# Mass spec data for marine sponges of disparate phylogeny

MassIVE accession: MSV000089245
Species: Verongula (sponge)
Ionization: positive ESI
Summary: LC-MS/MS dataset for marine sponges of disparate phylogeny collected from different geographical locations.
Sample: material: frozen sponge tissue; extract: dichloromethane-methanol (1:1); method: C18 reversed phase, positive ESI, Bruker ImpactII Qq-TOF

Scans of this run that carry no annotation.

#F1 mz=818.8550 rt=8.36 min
ms2 = [(98.061, 39), (115.087, 13), (240.973, 15), (242.972, 14), (292.881, 42), (294.879, 100), (296.877, 42), (321.889, 13), (330.861, 10), (332.858, 26), (477.961, 26), (479.958, 61), (480.962, 10), (481.956, 23)]

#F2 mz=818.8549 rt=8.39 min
ms2 = [(98.061, 36), (115.087, 12), (240.974, 15), (242.971, 14), (292.881, 41), (294.879, 100), (296.877, 39), (321.889, 14), (332.858, 22), (442.307, 17), (477.961, 33), (479.959, 73), (480.962, 14), (481.957, 31)]

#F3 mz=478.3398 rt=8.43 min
ms2 = [(184.073, 6), (240.268, 6), (270.280, 17), (288.291, 16), (294.879, 7), (460.330, 5), (478.338, 100)]

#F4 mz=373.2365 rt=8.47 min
ms2 = [(208.145, 8), (209.129, 19), (218.129, 10), (275.176, 12), (292.203, 22), (293.187, 7), (302.187, 20), (373.235, 100)]

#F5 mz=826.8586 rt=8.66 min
ms2 = [(70.066, 40), (96.045, 10), (292.880, 11), (294.879, 25), (296.876, 8), (298.274, 22), (412.257, 32), (437.193, 9), (485.966, 47), (486.970, 9), (487.963, 100), (488.966, 20), (489.961, 45), (490.964, 8)]

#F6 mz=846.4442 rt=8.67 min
ms2 = [(119.086, 100), (120.089, 9), (129.055, 5), (135.081, 32), (136.084, 3), (147.066, 5), (281.139, 13), (415.211, 74), (416.214, 18), (429.368, 7), (432.238, 36), (433.241, 9), (437.194, 37), (438.197, 11)]

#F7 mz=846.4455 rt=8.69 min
ms2 = [(119.086, 100), (120.089, 12), (129.054, 5), (135.080, 31), (281.137, 12), (415.211, 76), (416.215, 20), (417.217, 5), (429.343, 14), (432.239, 32), (433.245, 9), (437.193, 53), (438.197, 11)]

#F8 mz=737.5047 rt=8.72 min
ms2 = [(322.285, 55), (323.288, 10), (437.193, 4), (737.501, 100)]

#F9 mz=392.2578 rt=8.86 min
ms2 = [(109.077, 4), (124.088, 22), (170.093, 7), (280.264, 100), (281.267, 22), (376.259, 5)]

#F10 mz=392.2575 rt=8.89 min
ms2 = [(109.076, 5), (124.087, 38), (170.093, 16), (280.263, 100), (281.267, 19), (376.261, 4)]

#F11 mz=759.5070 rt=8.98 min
ms2 = [(119.086, 3), (268.263, 100), (269.266, 19), (348.300, 7), (349.199, 4), (380.256, 34), (381.260, 5), (437.194, 9)]

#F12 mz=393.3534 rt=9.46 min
ms2 = [(81.071, 5), (109.101, 7), (122.072, 11), (282.279, 100), (283.283, 17), (363.311, 9), (391.164, 7), (393.351, 15)]

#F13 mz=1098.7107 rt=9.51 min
ms2 = [(84.045, 11), (278.884, 9), (292.881, 25), (294.879, 51), (296.877, 22), (319.875, 14), (376.931, 18), (389.916, 13), (420.939, 48), (422.937, 100), (423.940, 12), (424.936, 40), (429.921, 9), (741.803, 11)]

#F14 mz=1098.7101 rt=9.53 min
ms2 = [(84.045, 10), (278.884, 10), (292.881, 26), (294.879, 51), (296.877, 21), (319.874, 15), (374.934, 9), (376.932, 19), (389.916, 13), (420.940, 47), (422.937, 100), (423.941, 13), (424.936, 41), (741.803, 13)]

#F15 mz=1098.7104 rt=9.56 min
ms2 = [(84.045, 10), (278.884, 10), (292.881, 26), (294.879, 56), (296.877, 21), (319.875, 15), (376.932, 19), (389.916, 13), (420.939, 47), (422.938, 100), (423.941, 14), (424.936, 41), (739.807, 9), (741.805, 14)]

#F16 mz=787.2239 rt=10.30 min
ms2 = [(110.072, 100), (127.099, 4), (153.077, 13), (326.270, 34), (327.273, 7), (403.247, 5), (459.962, 14), (461.960, 30), (462.964, 5), (463.958, 14), (561.011, 5), (563.007, 8), (785.223, 29), (787.222, 53)]

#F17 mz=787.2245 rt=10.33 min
ms2 = [(110.071, 100), (111.075, 5), (127.098, 5), (153.078, 9), (326.269, 37), (327.272, 6), (403.245, 7), (459.961, 13), (461.959, 26), (462.963, 4), (463.957, 13), (563.006, 5), (785.222, 25), (787.220, 53)]

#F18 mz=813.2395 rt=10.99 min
ms2 = [(110.071, 100), (111.074, 4), (127.098, 6), (153.077, 12), (352.284, 30), (353.288, 7), (459.961, 15), (461.960, 31), (462.962, 4), (463.958, 13), (561.010, 4), (563.007, 8), (811.237, 24), (813.235, 51)]

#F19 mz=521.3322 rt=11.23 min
ms2 = [(86.097, 7), (104.108, 39), (125.000, 9), (184.073, 100), (521.330, 5)]

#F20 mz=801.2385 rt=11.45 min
ms2 = [(110.072, 100), (111.074, 6), (153.077, 10), (204.086, 7), (340.285, 33), (341.288, 7), (459.962, 17), (461.959, 30), (462.963, 7), (463.957, 14), (515.318, 13), (563.007, 6), (799.238, 26), (801.237, 57)]

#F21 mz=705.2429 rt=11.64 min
ms2 = [(72.081, 4), (98.060, 17), (115.086, 10), (282.279, 100), (283.282, 19), (346.938, 5), (348.937, 6), (464.000, 5), (479.028, 5), (481.026, 10), (703.243, 28), (705.240, 62)]

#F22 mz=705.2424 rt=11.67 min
ms2 = [(72.081, 4), (98.060, 18), (115.087, 7), (282.279, 100), (283.283, 19), (346.939, 4), (348.937, 7), (462.002, 4), (464.000, 6), (479.031, 5), (481.026, 9), (483.025, 5), (703.242, 33), (705.241, 58)]

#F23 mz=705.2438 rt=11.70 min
ms2 = [(98.060, 16), (115.086, 8), (282.279, 100), (283.283, 18), (346.939, 3), (348.937, 7), (350.935, 3), (462.003, 3), (464.001, 6), (479.029, 4), (481.026, 8), (483.026, 4), (703.243, 25), (705.241, 55)]

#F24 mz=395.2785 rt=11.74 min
ms2 = [(95.086, 5), (124.087, 39), (135.117, 4), (141.114, 8), (242.247, 6), (262.014, 5), (263.013, 10), (264.010, 4), (366.276, 8), (393.359, 39), (395.277, 100)]

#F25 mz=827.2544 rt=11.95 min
ms2 = [(110.072, 100), (127.099, 7), (153.077, 13), (366.300, 31), (367.305, 7), (459.962, 16), (461.960, 26), (462.961, 5), (463.959, 14), (563.009, 7), (825.254, 25), (827.253, 52)]

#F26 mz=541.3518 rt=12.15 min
ms2 = [(81.071, 3), (85.101, 4), (86.097, 3), (95.086, 4), (109.101, 4), (123.117, 4), (125.000, 5), (184.073, 55), (185.076, 4), (369.336, 100), (370.339, 24), (371.344, 3), (538.387, 12), (539.391, 6)]

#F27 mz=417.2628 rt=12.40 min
ms2 = [(85.029, 12), (182.047, 5), (353.208, 7), (414.358, 20), (415.361, 12), (417.260, 100)]

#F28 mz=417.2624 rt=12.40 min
ms2 = [(85.029, 14), (124.088, 4), (182.048, 7), (353.208, 8), (414.358, 17), (415.361, 14), (417.261, 100)]

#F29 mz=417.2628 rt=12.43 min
ms2 = [(85.029, 18), (182.047, 12), (353.209, 8), (414.357, 18), (415.361, 14), (417.261, 100)]

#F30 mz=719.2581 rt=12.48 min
ms2 = [(98.060, 22), (115.087, 8), (184.074, 9), (296.295, 100), (297.297, 21), (348.937, 7), (463.999, 7), (479.028, 6), (481.027, 11), (717.258, 24), (719.256, 61)]

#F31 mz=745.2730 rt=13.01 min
ms2 = [(98.060, 24), (115.086, 11), (184.073, 5), (322.310, 100), (323.314, 23), (346.938, 5), (348.937, 10), (350.935, 4), (464.000, 7), (479.029, 6), (481.027, 13), (743.274, 25), (745.272, 61)]

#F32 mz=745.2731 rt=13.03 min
ms2 = [(72.081, 5), (98.060, 20), (115.087, 10), (184.073, 7), (322.311, 100), (323.313, 22), (346.939, 5), (348.937, 8), (464.002, 5), (479.028, 7), (481.027, 12), (743.273, 26), (745.271, 49)]

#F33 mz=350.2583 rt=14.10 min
ms2 = [(95.086, 21), (239.236, 69), (313.274, 100), (314.276, 24), (331.286, 21), (350.257, 48)]

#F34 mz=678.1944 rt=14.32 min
ms2 = [(72.081, 3), (95.086, 4), (98.060, 21), (109.101, 3), (115.086, 48), (142.098, 4), (292.880, 4), (294.878, 8), (296.877, 3), (318.878, 3), (339.300, 100), (340.303, 21), (366.311, 11), (678.193, 4)]

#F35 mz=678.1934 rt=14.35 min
ms2 = [(72.081, 3), (95.085, 4), (98.060, 21), (109.101, 4), (115.086, 49), (116.089, 3), (142.097, 4), (292.880, 4), (294.879, 7), (296.876, 3), (318.879, 5), (339.300, 100), (340.304, 22), (366.311, 11)]

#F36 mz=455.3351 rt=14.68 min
ms2 = [(85.029, 26), (105.069, 5), (452.317, 6), (453.319, 6), (455.334, 100)]

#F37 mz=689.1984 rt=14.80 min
ms2 = [(84.081, 55), (129.102, 20), (237.962, 24), (239.960, 22), (316.881, 48), (318.879, 100), (319.883, 11), (320.877, 44), (369.183, 9), (401.952, 14), (464.984, 10), (669.332, 16), (687.202, 28), (689.198, 56)]

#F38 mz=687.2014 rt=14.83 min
ms2 = [(84.081, 50), (129.102, 17), (181.026, 19), (237.962, 26), (239.960, 14), (282.279, 15), (313.120, 15), (316.881, 53), (318.879, 100), (320.877, 15), (369.183, 36), (669.332, 66), (670.335, 24), (687.201, 38)]

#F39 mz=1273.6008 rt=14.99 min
ms2 = [(581.243, 12), (582.246, 4), (637.306, 100), (638.309, 37), (639.311, 8), (1273.602, 14)]

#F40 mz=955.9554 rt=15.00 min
ms2 = [(525.180, 2), (581.242, 28), (582.246, 9), (637.305, 100), (638.309, 37), (639.312, 8)]

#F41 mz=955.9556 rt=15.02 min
ms2 = [(581.242, 28), (582.246, 9), (637.304, 100), (638.308, 36), (639.311, 8)]

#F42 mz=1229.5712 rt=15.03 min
ms2 = [(589.244, 12), (590.247, 6), (591.255, 2), (593.275, 100), (594.278, 38), (595.282, 8)]

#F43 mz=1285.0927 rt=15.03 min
ms2 = [(581.243, 7), (582.246, 2), (637.305, 100), (638.309, 35), (639.311, 8), (648.182, 2), (654.330, 4), (659.287, 46), (660.291, 16), (661.295, 3), (1273.599, 7), (1274.605, 4)]

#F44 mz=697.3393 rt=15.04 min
ms2 = [(147.116, 4), (239.047, 4), (337.023, 16), (393.086, 27), (525.180, 24), (526.184, 7), (581.242, 52), (582.245, 16), (637.304, 100), (638.308, 35), (639.311, 8), (659.286, 37), (660.289, 4), (697.337, 4)]

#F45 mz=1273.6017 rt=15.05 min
ms2 = [(581.242, 14), (582.246, 4), (637.305, 100), (638.308, 38), (639.311, 9), (1273.601, 12)]

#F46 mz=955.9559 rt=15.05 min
ms2 = [(525.180, 2), (581.242, 28), (582.246, 8), (637.304, 100), (638.308, 36), (639.311, 8)]

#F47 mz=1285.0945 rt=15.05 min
ms2 = [(581.242, 8), (582.244, 3), (637.304, 100), (638.308, 33), (639.310, 8), (654.330, 4), (659.287, 47), (660.290, 17), (661.293, 3), (1273.601, 6), (1274.603, 4)]

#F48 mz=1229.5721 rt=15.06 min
ms2 = [(589.244, 12), (590.247, 7), (591.254, 2), (593.275, 100), (594.278, 39), (595.281, 8)]

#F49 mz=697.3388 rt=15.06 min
ms2 = [(147.116, 5), (337.024, 17), (393.086, 28), (394.090, 5), (525.180, 26), (526.184, 7), (581.243, 56), (582.246, 18), (583.247, 4), (637.304, 100), (638.308, 35), (639.311, 7), (659.287, 43), (660.291, 4)]

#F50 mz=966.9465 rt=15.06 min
ms2 = [(581.243, 26), (582.246, 10), (637.304, 100), (638.308, 36), (639.309, 7), (654.331, 9), (655.336, 4), (659.287, 54), (660.290, 19), (661.294, 4), (966.944, 11)]

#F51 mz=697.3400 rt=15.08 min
ms2 = [(115.086, 6), (147.116, 7), (337.024, 18), (393.086, 31), (394.089, 4), (525.181, 31), (526.184, 7), (581.243, 62), (582.247, 20), (637.305, 100), (638.308, 37), (639.312, 7), (659.287, 55), (660.289, 7)]

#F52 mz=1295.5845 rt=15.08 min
ms2 = [(637.305, 31), (638.309, 13), (639.312, 3), (654.334, 4), (655.334, 2), (659.287, 100), (660.290, 35), (661.292, 7), (977.436, 3), (977.940, 4), (1295.584, 5)]

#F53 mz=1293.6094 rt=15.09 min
ms2 = [(637.305, 44), (638.308, 15), (639.311, 4), (654.331, 8), (655.335, 4), (659.287, 100), (659.788, 2), (660.290, 34), (661.295, 5), (677.300, 2), (977.432, 3), (977.934, 3)]

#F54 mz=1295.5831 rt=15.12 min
ms2 = [(204.086, 3), (637.306, 22), (638.310, 15), (639.313, 3), (654.333, 4), (659.288, 100), (660.291, 32), (661.295, 8), (677.300, 3), (977.438, 3), (1295.583, 6)]

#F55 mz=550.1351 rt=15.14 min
ms2 = [(95.086, 5), (119.086, 6), (282.279, 100), (283.281, 23), (323.922, 20), (325.921, 49), (327.920, 17), (533.279, 5), (548.136, 32), (550.135, 65)]

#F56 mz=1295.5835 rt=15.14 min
ms2 = [(637.305, 21), (638.310, 11), (639.312, 4), (654.332, 4), (659.287, 100), (660.291, 33), (661.294, 7), (677.298, 4), (1295.583, 6)]

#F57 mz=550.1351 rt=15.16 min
ms2 = [(85.101, 3), (95.086, 8), (109.101, 5), (119.085, 10), (227.978, 4), (229.975, 4), (282.279, 100), (283.282, 22), (323.922, 24), (325.920, 43), (326.924, 5), (327.919, 17), (548.136, 26), (550.134, 54)]

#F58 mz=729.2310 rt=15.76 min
ms2 = [(84.081, 57), (129.102, 26), (184.073, 47), (237.962, 25), (239.960, 23), (316.881, 57), (318.879, 100), (319.883, 11), (320.877, 42), (393.348, 11), (401.953, 9), (464.986, 10), (727.232, 28), (729.231, 59)]

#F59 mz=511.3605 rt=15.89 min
ms2 = [(85.029, 10), (511.361, 100)]

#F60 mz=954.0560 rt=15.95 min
ms2 = [(294.278, 100), (295.282, 20), (376.949, 22), (378.946, 45), (380.946, 19), (405.958, 9), (613.163, 18), (614.165, 7), (615.160, 38), (616.164, 12), (617.159, 19), (640.175, 9), (642.171, 18), (644.169, 6)]

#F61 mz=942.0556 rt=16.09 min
ms2 = [(282.279, 100), (283.282, 19), (376.949, 21), (378.947, 45), (380.946, 18), (405.959, 10), (601.164, 19), (602.167, 6), (603.162, 42), (604.166, 12), (605.160, 19), (628.176, 8), (630.173, 19), (632.172, 8)]

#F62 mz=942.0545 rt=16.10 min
ms2 = [(282.279, 100), (283.282, 20), (376.949, 21), (378.947, 44), (380.945, 17), (405.958, 11), (601.163, 19), (602.168, 6), (603.162, 42), (604.165, 11), (605.160, 17), (628.175, 8), (630.172, 18), (632.171, 8)]

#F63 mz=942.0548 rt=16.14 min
ms2 = [(278.883, 6), (282.279, 100), (283.282, 18), (376.949, 20), (378.947, 44), (380.945, 17), (405.958, 10), (601.163, 19), (603.161, 39), (604.165, 11), (605.160, 16), (628.175, 8), (630.173, 16), (632.171, 8)]

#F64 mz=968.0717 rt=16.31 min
ms2 = [(278.883, 6), (308.294, 100), (309.297, 23), (376.949, 20), (378.947, 47), (380.946, 17), (405.958, 9), (627.179, 17), (629.178, 37), (630.181, 12), (631.176, 15), (654.190, 8), (656.187, 16), (658.188, 7)]

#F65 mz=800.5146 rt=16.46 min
ms2 = [(126.054, 6), (138.054, 8), (144.065, 4), (184.073, 100), (185.077, 9), (186.076, 11), (204.087, 45), (332.134, 5), (350.145, 6), (407.166, 9), (797.627, 5)]

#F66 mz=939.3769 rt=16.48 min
ms2 = [(83.050, 1), (119.085, 2), (181.026, 2), (184.074, 4), (204.087, 1), (282.280, 3), (376.951, 1), (378.949, 2), (493.215, 3), (494.218, 4), (918.400, 6), (919.402, 3), (939.377, 100)]

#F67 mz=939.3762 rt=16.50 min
ms2 = [(119.086, 3), (181.026, 2), (184.073, 3), (204.086, 1), (282.279, 4), (376.951, 1), (378.948, 2), (493.214, 3), (494.217, 3), (918.398, 6), (919.399, 2), (939.376, 100)]

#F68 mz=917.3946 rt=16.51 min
ms2 = [(83.049, 36), (119.085, 78), (181.026, 59), (229.062, 13), (307.109, 9), (345.124, 14), (347.140, 13), (375.135, 30), (415.166, 9), (493.214, 85), (494.217, 27), (681.237, 12), (799.319, 13), (917.394, 100)]

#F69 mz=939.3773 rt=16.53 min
ms2 = [(181.025, 1), (184.073, 5), (204.087, 1), (282.279, 2), (493.214, 2), (494.217, 2), (918.400, 3), (919.405, 1), (939.376, 100)]

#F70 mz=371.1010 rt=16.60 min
ms2 = [(73.047, 5), (105.070, 100), (122.096, 22), (355.071, 14), (368.425, 5)]

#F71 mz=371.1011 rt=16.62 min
ms2 = [(105.070, 100), (122.096, 18), (355.070, 7), (368.425, 10)]

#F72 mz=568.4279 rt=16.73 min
ms2 = [(105.070, 21), (107.085, 26), (119.085, 46), (121.101, 20), (133.101, 31), (145.101, 39), (157.101, 26), (159.116, 29), (173.132, 22), (175.148, 23), (209.131, 19), (476.364, 52), (477.368, 20), (568.427, 100)]

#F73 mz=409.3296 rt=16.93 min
ms2 = [(81.070, 2), (86.096, 2), (132.100, 2), (157.101, 3), (183.116, 2), (197.132, 2), (199.148, 2), (211.147, 2), (213.162, 2), (391.335, 3), (393.351, 5), (409.328, 100)]

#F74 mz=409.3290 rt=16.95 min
ms2 = [(81.070, 2), (86.097, 2), (123.116, 2), (157.101, 3), (159.116, 2), (171.116, 2), (183.117, 2), (197.132, 2), (211.149, 2), (213.164, 2), (225.164, 2), (391.337, 2), (393.351, 4), (409.328, 100)]

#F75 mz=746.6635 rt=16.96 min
ms2 = [(84.081, 3), (86.096, 2), (115.086, 5), (124.999, 3), (184.073, 100), (185.076, 5), (282.278, 3), (318.879, 4), (320.876, 2), (360.323, 42), (361.326, 11), (409.328, 77), (410.331, 19), (411.334, 3)]

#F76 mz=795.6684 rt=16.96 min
ms2 = [(125.000, 2), (184.073, 67), (185.076, 4), (204.086, 3), (409.328, 100), (410.332, 24), (411.335, 3)]

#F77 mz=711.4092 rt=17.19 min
ms2 = [(115.086, 15), (184.073, 6), (693.397, 10), (709.607, 14), (711.408, 100)]

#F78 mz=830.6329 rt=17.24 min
ms2 = [(126.055, 4), (138.055, 3), (184.073, 100), (185.076, 6), (186.076, 4), (204.086, 10), (563.376, 14), (564.383, 5), (828.555, 8), (830.634, 66)]

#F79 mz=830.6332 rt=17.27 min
ms2 = [(126.054, 3), (138.055, 6), (184.073, 100), (185.078, 5), (186.076, 6), (204.087, 20), (542.403, 3), (563.377, 24), (564.381, 6), (828.555, 5), (830.633, 89)]

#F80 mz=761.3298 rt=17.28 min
ms2 = [(184.073, 100), (185.075, 7), (224.200, 8), (282.279, 66), (283.283, 13), (350.970, 11), (352.968, 25), (354.966, 10), (517.108, 8), (519.104, 17), (521.104, 9), (758.571, 6), (759.332, 16), (761.328, 39)]

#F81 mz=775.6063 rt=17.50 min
ms2 = [(126.055, 18), (138.055, 29), (139.058, 3), (144.066, 9), (168.065, 21), (184.073, 50), (185.076, 4), (186.076, 19), (204.086, 100), (205.090, 8), (572.524, 14), (573.529, 5), (772.582, 3)]

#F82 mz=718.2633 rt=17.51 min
ms2 = [(98.060, 7), (115.087, 10), (184.073, 100), (185.076, 6), (420.957, 5), (716.263, 6), (716.567, 5), (718.261, 12)]

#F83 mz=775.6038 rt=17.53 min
ms2 = [(126.054, 18), (138.055, 31), (139.058, 3), (144.065, 8), (168.065, 17), (184.073, 53), (186.076, 17), (204.086, 100), (205.090, 10), (254.248, 3), (572.523, 15), (573.526, 5), (772.586, 5)]

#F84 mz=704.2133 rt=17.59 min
ms2 = [(223.063, 40), (242.248, 27), (252.269, 23), (270.279, 44), (281.051, 27), (355.070, 42), (371.101, 80), (372.102, 24), (445.121, 36), (494.493, 67), (495.496, 26), (512.504, 100), (513.507, 35), (702.551, 28)]

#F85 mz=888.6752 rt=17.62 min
ms2 = [(184.073, 19), (599.435, 5), (600.439, 6), (621.419, 16), (622.424, 4), (885.557, 4), (888.675, 100)]

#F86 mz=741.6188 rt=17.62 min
ms2 = [(86.097, 5), (125.000, 5), (184.073, 100), (380.316, 12), (425.310, 6), (447.294, 17), (738.546, 5), (739.549, 4), (741.615, 14)]

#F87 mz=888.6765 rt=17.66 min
ms2 = [(117.091, 3), (184.073, 13), (599.440, 3), (600.441, 6), (621.419, 19), (622.424, 6), (888.675, 100)]

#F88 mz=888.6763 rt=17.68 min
ms2 = [(117.090, 5), (184.074, 12), (599.436, 3), (600.442, 6), (621.418, 17), (622.422, 6), (888.675, 100)]

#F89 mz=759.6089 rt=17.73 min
ms2 = [(126.055, 16), (138.054, 33), (144.065, 10), (168.065, 20), (184.073, 89), (186.075, 21), (204.086, 100), (205.090, 9), (282.278, 5), (556.529, 26), (557.534, 9), (756.556, 5)]

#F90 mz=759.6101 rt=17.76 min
ms2 = [(126.055, 19), (138.055, 32), (144.066, 9), (168.065, 20), (184.073, 85), (186.075, 20), (204.086, 100), (205.090, 11), (538.517, 7), (556.531, 28), (557.532, 11)]

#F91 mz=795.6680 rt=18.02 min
ms2 = [(115.076, 5), (117.091, 32), (175.133, 12), (184.074, 79), (185.077, 6), (483.354, 100), (484.357, 26), (505.336, 16), (778.639, 5)]
